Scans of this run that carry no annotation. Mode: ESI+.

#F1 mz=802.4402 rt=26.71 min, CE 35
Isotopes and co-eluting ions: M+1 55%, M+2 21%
- Large (>50%): 504.2866 559.3920
- Medium (10-50%): 244.1744 603.3632 784.5045 785.4329
- Small (<10%): 766.3891 674.2545 462.4852 541.3478

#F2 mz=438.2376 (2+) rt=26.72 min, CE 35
- Large (>50%): 429.3685 420.3024 411.3594
- Medium (10-50%): 396.3067 649.4053 631.6119
- Small (<10%): 421.0673 396.9259 199.1938 227.0865

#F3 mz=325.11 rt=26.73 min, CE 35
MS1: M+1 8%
- Large (>50%): 268.2106
- Medium (10-50%): 269.2839
- Small (<10%): 288.9983 307.0901 212.1435 288.2877 271.1141

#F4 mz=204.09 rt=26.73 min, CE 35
- Large (>50%): 168.0024 143.9950 185.9939 113.8650
- Medium (10-50%): 126.0552 137.9968 156.0558 95.9358 145.0390 187.0387

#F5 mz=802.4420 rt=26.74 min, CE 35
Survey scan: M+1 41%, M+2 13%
- Large (>50%): 559.4577 504.1854 784.5766
- Medium (10-50%): 244.1753 603.2632 781.7775 541.0612 785.3959 656.4883
- Small (<10%): 541.7056

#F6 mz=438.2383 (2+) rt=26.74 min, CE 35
- Large (>50%): 429.2928 420.2759 396.3473 411.3114
- Medium (10-50%): 649.3781 631.3725 429.9149
- Small (<10%): 227.0159 420.9726 613.4348

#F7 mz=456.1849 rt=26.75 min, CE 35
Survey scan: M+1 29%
- Large (>50%): 292.0810 290.9433
- Medium (10-50%): 438.9681 444.6508 448.2110 447.4749 408.1324 443.2820
- Small (<10%): 439.9035 414.6891

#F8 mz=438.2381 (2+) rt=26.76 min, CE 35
- Large (>50%): 429.5012 420.3530
- Medium (10-50%): 411.3478 396.4575 649.4339 227.0757 631.5099
- Small (<10%): 402.1415 632.3657 650.3366

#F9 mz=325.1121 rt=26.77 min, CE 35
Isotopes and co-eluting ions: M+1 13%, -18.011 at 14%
- Large (>50%): 269.1418 268.1286
- Medium (10-50%): 288.9593 270.9576 307.1068
- Small (<10%): 253.0312 126.9233 277.1693 223.0122 140.9391

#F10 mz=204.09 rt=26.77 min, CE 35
- Large (>50%): 167.9347 185.9886 143.9916 113.9651
- Medium (10-50%): 125.9165 156.0475 137.9868 95.9727
- Small (<10%): 144.9324 186.9814

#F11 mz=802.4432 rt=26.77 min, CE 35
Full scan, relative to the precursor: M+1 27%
- Large (>50%): 559.4944 504.3254
- Medium (10-50%): 244.2078 785.3160 541.4415 784.6493
- Small (<10%): 444.4825 778.9121 674.2498 299.2207

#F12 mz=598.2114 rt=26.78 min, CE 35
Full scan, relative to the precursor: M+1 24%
- Large (>50%): 271.0910 432.8893 579.6490
- Medium (10-50%): 549.5620 531.8342 226.1975 209.0664 483.9429 241.1024 289.3226

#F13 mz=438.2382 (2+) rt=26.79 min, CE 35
- Large (>50%): 429.4292 420.4448
- Medium (10-50%): 411.4696 396.4250 649.4018
- Small (<10%): 631.3288 650.4731 357.5380 227.1238 632.4318

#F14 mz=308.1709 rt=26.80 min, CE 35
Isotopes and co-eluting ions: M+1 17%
- Large (>50%): 195.1520
- Medium (10-50%): 291.2171

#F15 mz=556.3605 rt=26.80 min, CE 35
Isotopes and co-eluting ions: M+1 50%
- Large (>50%): 507.9999
- Medium (10-50%): 391.2044 546.7828 543.3806 538.2032 544.0688 437.3235 473.4791 519.9844 373.3406

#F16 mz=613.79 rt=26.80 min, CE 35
- Large (>50%): 579.5271 586.0728 595.0131 595.6297 596.3834 583.2706 515.3793 577.9305 293.2446 523.4719

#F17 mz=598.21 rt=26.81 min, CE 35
- Large (>50%): 271.0100 433.1111
- Medium (10-50%): 583.8676 432.4020 589.1274 435.5095 579.7649 564.2542 585.3389 414.9689

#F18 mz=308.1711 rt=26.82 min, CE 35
- Large (>50%): 195.0853
- Medium (10-50%): 291.1990

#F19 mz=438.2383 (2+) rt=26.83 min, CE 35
- Large (>50%): 429.4461 420.4476 411.4939
- Medium (10-50%): 396.4988 649.4084
- Small (<10%): 650.4235 227.0790 631.4282 402.2774 430.4010

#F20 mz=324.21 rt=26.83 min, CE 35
- Large (>50%): 268.1819
- Small (<10%): 212.1342

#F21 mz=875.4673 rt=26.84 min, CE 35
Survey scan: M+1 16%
- Large (>50%): 857.4992 821.5200 839.4377
- Medium (10-50%): 791.5850 803.3668
- Small (<10%): 577.1953 713.5112 767.6888 779.3041 840.1070

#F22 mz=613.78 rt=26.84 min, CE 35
- Large (>50%): 576.9878 541.1800 605.6125
- Medium (10-50%): 595.2028 565.2960 533.2901 547.4357 581.7379 450.9000 577.7806

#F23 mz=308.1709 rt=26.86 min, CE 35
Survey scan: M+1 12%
- Large (>50%): 195.0920
- Medium (10-50%): 291.2593

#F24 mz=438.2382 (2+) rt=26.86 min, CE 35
- Large (>50%): 429.4367 420.4846
- Medium (10-50%): 411.5038 396.5119 649.3943
- Small (<10%): 631.3683 650.4921 227.1644 357.4835 613.4130

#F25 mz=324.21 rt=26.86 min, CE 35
- Large (>50%): 268.1994
- Small (<10%): 212.1558

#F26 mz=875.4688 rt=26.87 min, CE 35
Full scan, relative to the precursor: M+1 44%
- Large (>50%): 857.6957 821.5143
- Medium (10-50%): 839.3595
- Small (<10%): 803.7417 710.0665 791.5574 713.6728 613.2266 761.5660 779.7033

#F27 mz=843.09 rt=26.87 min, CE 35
- Large (>50%): 824.6699 714.1277 820.4138
- Medium (10-50%): 826.8002 589.8054 806.6662 626.5234

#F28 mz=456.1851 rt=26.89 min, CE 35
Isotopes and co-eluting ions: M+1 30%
- Large (>50%): 290.9795
- Medium (10-50%): 447.0240
- Small (<10%): 438.3477 294.1002 428.2586 421.8524 429.7429 376.0570 293.1126 425.8254

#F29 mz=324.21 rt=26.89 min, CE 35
- Large (>50%): 268.1911
- Small (<10%): 212.1700 306.0729

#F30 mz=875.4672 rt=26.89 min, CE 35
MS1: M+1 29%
- Large (>50%): 857.5806 821.5263 839.5526
- Medium (10-50%): 791.3622 803.5848 713.6087
- Small (<10%): 559.4658 737.1064 802.9647 577.4259

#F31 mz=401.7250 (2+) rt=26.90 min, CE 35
- Large (>50%): 504.3534 559.4897 299.2363
- Medium (10-50%): 244.1811 392.6761 656.4106
- Small (<10%): 378.5607 384.2480 491.2729 383.3970

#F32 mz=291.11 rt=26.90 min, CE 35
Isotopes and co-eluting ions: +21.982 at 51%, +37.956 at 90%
- Large (>50%): 128.9400 273.2033
- Medium (10-50%): 255.0192 244.9953 282.3273 263.2515
- Small (<10%): 259.1506 231.1816 243.0235 227.2421

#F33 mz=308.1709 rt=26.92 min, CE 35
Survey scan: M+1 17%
- Large (>50%): 196.0511 195.0618
- Medium (10-50%): 291.1710 292.2518
- Small (<10%): 212.0851 264.1790 167.1501

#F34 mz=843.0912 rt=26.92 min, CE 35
- Large (>50%): 760.6664
- Medium (10-50%): 778.7636 826.3685 807.1423 825.0335
- Small (<10%): 761.7640 770.2745

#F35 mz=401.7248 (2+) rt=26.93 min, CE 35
- Large (>50%): 504.3460 559.4737 299.2845
- Medium (10-50%): 244.1276 392.7883
- Small (<10%): 656.5823 383.1508 384.1853 603.5877 366.1800

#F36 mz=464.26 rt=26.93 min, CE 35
- Large (>50%): 428.2935 410.2283 446.3168
- Medium (10-50%): 350.2659
- Small (<10%): 429.2599 418.7339 411.3330 419.4749 260.1654 333.2055

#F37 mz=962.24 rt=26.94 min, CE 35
- Large (>50%): 758.6501 355.2613 792.0399
- Medium (10-50%): 953.1038 797.3828 907.7645

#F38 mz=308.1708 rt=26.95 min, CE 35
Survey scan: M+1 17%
- Large (>50%): 196.1422 195.0231
- Medium (10-50%): 292.2683 291.1507
- Small (<10%): 249.0154 255.1025 168.1240 212.1184 280.9747 273.2193

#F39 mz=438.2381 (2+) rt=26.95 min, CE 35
- Large (>50%): 429.5966
- Medium (10-50%): 420.9380 411.9380 397.0021 420.3093 411.2934 396.3128 649.3551
- Small (<10%): 227.1013 650.4800

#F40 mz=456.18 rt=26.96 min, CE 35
- Large (>50%): 291.0708
- Medium (10-50%): 437.8253 294.1136
- Small (<10%): 436.0397 443.0666 427.5115 329.2927 445.4394 293.1217 449.3739

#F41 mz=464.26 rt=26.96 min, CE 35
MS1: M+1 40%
- Large (>50%): 410.3339 428.2892 446.2741
- Medium (10-50%): 241.1727 451.9079 302.3561 350.2784
- Small (<10%): 429.5005 320.1630 315.3011

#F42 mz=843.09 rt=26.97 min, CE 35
- Large (>50%): 500.1085 770.4703 603.9393 824.4809 472.2274 768.6933
- Medium (10-50%): 807.1858 632.6232

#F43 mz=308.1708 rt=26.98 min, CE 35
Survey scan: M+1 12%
- Large (>50%): 195.0537 196.0793
- Medium (10-50%): 291.1503 292.2445

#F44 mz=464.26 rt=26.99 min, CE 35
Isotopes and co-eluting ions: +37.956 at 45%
- Large (>50%): 410.3134 428.2635
- Medium (10-50%): 446.2954 350.3885 260.1915 241.1994
- Small (<10%): 455.2763 391.9364 447.5400 315.2681

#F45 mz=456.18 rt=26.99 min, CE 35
- Large (>50%): 290.9946
- Medium (10-50%): 438.0790 428.0443 447.1612 446.5431 294.1138 293.3482 427.2884 401.8870
- Small (<10%): 335.9626

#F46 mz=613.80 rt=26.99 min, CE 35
- Large (>50%): 594.9973 604.5242 596.2955 569.1824
- Medium (10-50%): 592.1238 591.4369 586.4896 573.1081 578.5530 523.3755

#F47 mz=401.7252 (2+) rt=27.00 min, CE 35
- Large (>50%): 504.3649 559.3516 299.2341
- Medium (10-50%): 244.1356 392.7425 378.3939 383.1388
- Small (<10%): 312.5479 468.5474 371.3248

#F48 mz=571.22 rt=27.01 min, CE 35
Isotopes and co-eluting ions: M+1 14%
- Large (>50%): 535.3448 553.2491
- Medium (10-50%): 325.1851 552.6407 247.1513 534.6873
- Small (<10%): 562.8062 373.2156 355.1420 521.5025

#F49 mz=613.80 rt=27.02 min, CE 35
- Large (>50%): 595.3124 559.3362 596.3346
- Medium (10-50%): 554.8157 394.9778 571.0867 506.1699 577.2581 553.2026 565.5320

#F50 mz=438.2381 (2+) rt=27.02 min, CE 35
- Large (>50%): 429.7456 420.8050 411.8274
- Medium (10-50%): 396.7637
- Small (<10%): 397.3767 649.4394 650.4354 357.6653 227.1042 632.4643

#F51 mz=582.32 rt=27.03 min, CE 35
- Large (>50%): 564.3099
- Medium (10-50%): 563.3271 573.3924 465.2250 513.5079 368.0635 546.2040 552.5253 420.3083 343.3431

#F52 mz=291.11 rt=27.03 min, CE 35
- Large (>50%): 128.9939 273.0984
- Medium (10-50%): 254.8427 245.1608 263.0936
- Small (<10%): 242.8052 284.9467 260.2083 227.2523 149.0615

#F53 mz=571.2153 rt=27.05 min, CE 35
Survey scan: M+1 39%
- Large (>50%): 535.2484 553.3052
- Medium (10-50%): 325.2296 552.6759
- Small (<10%): 247.1194 562.4062 355.1605 531.0014 448.3333 489.5826

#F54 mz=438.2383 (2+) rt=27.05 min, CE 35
- Large (>50%): 429.6983 420.9086 411.7405
- Medium (10-50%): 396.7337 420.2867 412.3675
- Small (<10%): 397.4016 430.3980 357.6747 649.3212

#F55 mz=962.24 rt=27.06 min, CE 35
- Large (>50%): 903.0765 865.8676

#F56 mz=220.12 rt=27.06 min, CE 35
- Large (>50%): 202.1217
- Medium (10-50%): 184.0579 90.0113
- Small (<10%): 174.0373 202.9443 116.0054 192.0389

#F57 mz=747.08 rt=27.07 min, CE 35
- Large (>50%): 708.6205 504.4386 673.8118
- Medium (10-50%): 631.6484 332.0997 675.2845 728.4224 649.0155 596.5112
- Small (<10%): 536.3250

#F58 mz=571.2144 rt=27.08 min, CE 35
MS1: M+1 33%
- Large (>50%): 553.3510 535.3089
- Medium (10-50%): 325.2845 552.5828 544.5242
- Small (<10%): 561.9571 504.4440 355.1148 373.4099 556.1988

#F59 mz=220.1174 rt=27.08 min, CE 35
- Large (>50%): 202.0836
- Medium (10-50%): 184.0560 89.9006
- Small (<10%): 174.0558 115.9587 210.9898

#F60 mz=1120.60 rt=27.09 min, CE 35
- Large (>50%): 640.0513 489.0652

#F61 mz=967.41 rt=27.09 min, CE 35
- Large (>50%): 905.8854
- Medium (10-50%): 908.9521

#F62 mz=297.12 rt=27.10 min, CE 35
- Large (>50%): 278.9881 260.9878 243.0039
- Medium (10-50%): 224.9518 236.9964
- Small (<10%): 111.0153 206.7896 251.0687 239.2780 274.0541

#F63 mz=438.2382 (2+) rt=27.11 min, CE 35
- Large (>50%): 420.3156 429.2924 396.2878 411.2872
- Medium (10-50%): 411.9637
- Small (<10%): 421.0192 430.1175 402.2444 357.1660 396.9279

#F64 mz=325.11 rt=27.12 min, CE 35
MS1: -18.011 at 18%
- Large (>50%): 268.1786
- Medium (10-50%): 269.2679
- Small (<10%): 288.9358 307.0854 212.1123

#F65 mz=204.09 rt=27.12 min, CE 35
- Large (>50%): 168.0629 186.0959 114.0308 143.9209
- Medium (10-50%): 125.9411 137.9747 156.0773 144.9075 127.0550 95.9447

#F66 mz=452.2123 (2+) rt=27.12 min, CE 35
- Large (>50%): 443.3490
- Medium (10-50%): 362.3829 434.2379 657.3496
- Small (<10%): 329.1950 371.4135 247.1375 444.3734 579.4639 344.4273

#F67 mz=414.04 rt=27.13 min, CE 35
- Large (>50%): 396.1065 404.8730
- Medium (10-50%): 324.0845 371.8470
- Small (<10%): 333.0481 378.9236 374.7856 386.7812 294.0828 394.2431

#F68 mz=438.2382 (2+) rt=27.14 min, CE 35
- Large (>50%): 420.3156 411.3877 429.2823 396.3230
- Small (<10%): 649.4946 429.8928 357.3936 396.9463 402.5351

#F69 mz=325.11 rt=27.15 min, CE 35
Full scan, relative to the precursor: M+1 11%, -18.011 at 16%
- Large (>50%): 268.1926
- Medium (10-50%): 269.2408 289.0516 307.2462
- Small (<10%): 271.1069 212.0529 162.8890 259.2673 126.8446 252.8088

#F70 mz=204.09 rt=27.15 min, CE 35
- Large (>50%): 168.0199 143.9546 186.0084
- Medium (10-50%): 113.9188 125.9169 137.9959 155.9507 95.9435 187.0358
- Small (<10%): 145.0127

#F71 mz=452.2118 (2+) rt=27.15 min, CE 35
- Large (>50%): 443.2307
- Medium (10-50%): 362.3173 434.4286
- Small (<10%): 371.2747 657.4048 329.3148 344.2589 443.9850 433.6759 247.0294

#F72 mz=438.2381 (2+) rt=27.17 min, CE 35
- Large (>50%): 420.3737 429.2996 411.3458 396.3842
- Small (<10%): 411.9832 357.4420 649.4210 429.9058 402.4415 631.5566

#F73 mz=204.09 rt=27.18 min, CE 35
- Large (>50%): 168.0233 144.0190 186.0807 126.0209 113.8886
- Medium (10-50%): 137.9195 156.0207 95.9105 144.9468 187.0027

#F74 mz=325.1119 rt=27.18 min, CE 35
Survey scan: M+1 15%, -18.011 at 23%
- Large (>50%): 268.1547 269.2115 288.8885
- Medium (10-50%): 306.9203 270.9291
- Small (<10%): 258.9692 181.0998 260.9919 253.1367 126.9004

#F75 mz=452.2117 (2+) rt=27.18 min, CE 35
- Large (>50%): 443.2598
- Medium (10-50%): 362.4672 434.1318
- Small (<10%): 371.2856 657.4086 246.9728 443.8881 329.2627 344.4022 639.3874

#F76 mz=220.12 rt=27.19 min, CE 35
- Large (>50%): 202.1341
- Medium (10-50%): 183.9812 89.9699
- Small (<10%): 174.0890 115.8839

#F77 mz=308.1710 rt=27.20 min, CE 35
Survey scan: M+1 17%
- Large (>50%): 195.0516
- Medium (10-50%): 291.2415

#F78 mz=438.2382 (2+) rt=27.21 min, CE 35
- Large (>50%): 429.3966 420.4643 411.5123 396.4552
- Small (<10%): 357.4546 402.4725 649.4091

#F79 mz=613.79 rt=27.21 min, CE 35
- Large (>50%): 595.8965 567.9510 523.2560 565.4843 490.6537
- Medium (10-50%): 505.8397 553.0463 586.9094 563.5095 603.7639

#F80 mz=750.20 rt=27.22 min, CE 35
- Large (>50%): 588.4311 691.9758
- Medium (10-50%): 463.8125 633.1199 694.5275

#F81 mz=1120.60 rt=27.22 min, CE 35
- Large (>50%): 541.3278 870.0542
- Medium (10-50%): 990.5242 889.8358 639.0718

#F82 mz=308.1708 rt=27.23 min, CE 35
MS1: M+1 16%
- Large (>50%): 195.1191
- Medium (10-50%): 291.1618

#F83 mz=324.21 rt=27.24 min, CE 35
- Large (>50%): 268.1504
- Small (<10%): 212.0904

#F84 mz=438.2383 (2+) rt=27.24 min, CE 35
- Large (>50%): 429.4083 420.4455 411.3348
- Medium (10-50%): 396.3197 396.9755 411.9911
- Small (<10%): 357.4171

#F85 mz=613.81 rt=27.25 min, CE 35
- Large (>50%): 602.1064 605.5900
- Medium (10-50%): 452.4330 408.4048 432.6639 451.7879 465.9849 506.4909 552.8535 596.6047

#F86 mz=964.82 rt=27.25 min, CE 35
- Large (>50%): 874.3580 909.4044
- Medium (10-50%): 661.4381 884.3660 431.3259

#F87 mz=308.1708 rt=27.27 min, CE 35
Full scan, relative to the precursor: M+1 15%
- Large (>50%): 195.0614
- Medium (10-50%): 291.1626

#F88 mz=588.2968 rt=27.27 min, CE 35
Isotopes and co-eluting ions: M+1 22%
- Large (>50%): 402.1671
- Medium (10-50%): 384.1432
- Small (<10%): 366.1389 285.1404 374.2137 570.4018 576.2552 187.1172

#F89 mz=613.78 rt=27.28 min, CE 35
- Large (>50%): 505.3311 565.3495 588.2204 604.6949
- Medium (10-50%): 595.9011 570.7697 591.5567 350.0559 267.1540 586.4005

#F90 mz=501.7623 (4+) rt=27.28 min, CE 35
- Large (>50%): 1937.4241 1996.0453 492.9012
- Medium (10-50%): 1985.1793 614.9866 607.3337 601.6882 1977.4237 488.5733 1838.6034

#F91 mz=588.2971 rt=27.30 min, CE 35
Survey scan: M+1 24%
- Large (>50%): 402.2093
- Medium (10-50%): 384.1261
- Small (<10%): 285.1885 366.1796 570.3181 356.2576 374.2980

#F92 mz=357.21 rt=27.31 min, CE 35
- Large (>50%): 227.0318
- Medium (10-50%): 199.0853 339.1747
- Small (<10%): 348.7410 228.0528 243.2277 200.2106 312.1329 245.2859 341.1163

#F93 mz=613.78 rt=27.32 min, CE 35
- Large (>50%): 599.1475 583.7425 595.3215 506.0696 439.9670 433.2053 596.4277
- Medium (10-50%): 547.0180 577.9068 565.4086

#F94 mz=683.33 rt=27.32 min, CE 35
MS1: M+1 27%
- Large (>50%): 665.2892 467.3383
- Medium (10-50%): 437.3478 449.4561 647.3102 503.2386
- Small (<10%): 369.1335 305.2336 670.1268 654.7563

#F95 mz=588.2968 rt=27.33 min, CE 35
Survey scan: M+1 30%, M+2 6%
- Large (>50%): 402.1697 384.1145
- Small (<10%): 366.1833 356.1151 374.2768 303.0408 285.2124 579.3788

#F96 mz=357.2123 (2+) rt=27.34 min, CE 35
- Large (>50%): 487.3503
- Medium (10-50%): 227.0310 199.1855 488.4364
- Small (<10%): 600.3967 601.3952 348.1840 373.3835

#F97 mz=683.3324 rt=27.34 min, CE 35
- Large (>50%): 467.3789 665.2833
- Medium (10-50%): 437.3676 520.9521
- Small (<10%): 593.4347 449.1047 503.4894 670.6579 485.1494 634.4616

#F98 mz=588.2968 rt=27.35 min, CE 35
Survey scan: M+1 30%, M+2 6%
- Large (>50%): 402.1001
- Medium (10-50%): 384.1497 403.1735 385.1495
- Small (<10%): 366.1982 357.2164 517.2747 570.6821 507.6035 374.0893

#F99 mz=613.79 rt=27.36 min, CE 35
- Large (>50%): 587.2479 580.0606 595.9526 551.0595 595.0331 601.9676 548.0687
- Medium (10-50%): 432.9329 500.4766 590.0372

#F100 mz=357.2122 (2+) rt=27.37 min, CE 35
- Large (>50%): 487.2728
- Medium (10-50%): 227.0299 488.4005 600.4623 199.1381
- Small (<10%): 348.5422 373.1703 601.4620

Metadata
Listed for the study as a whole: food metagenome, blank sample
MS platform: LTQ-FT (Thermo Fisher Scientific)
Run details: food: Lactic acid bacteria beverages; organism: food metagenome
Data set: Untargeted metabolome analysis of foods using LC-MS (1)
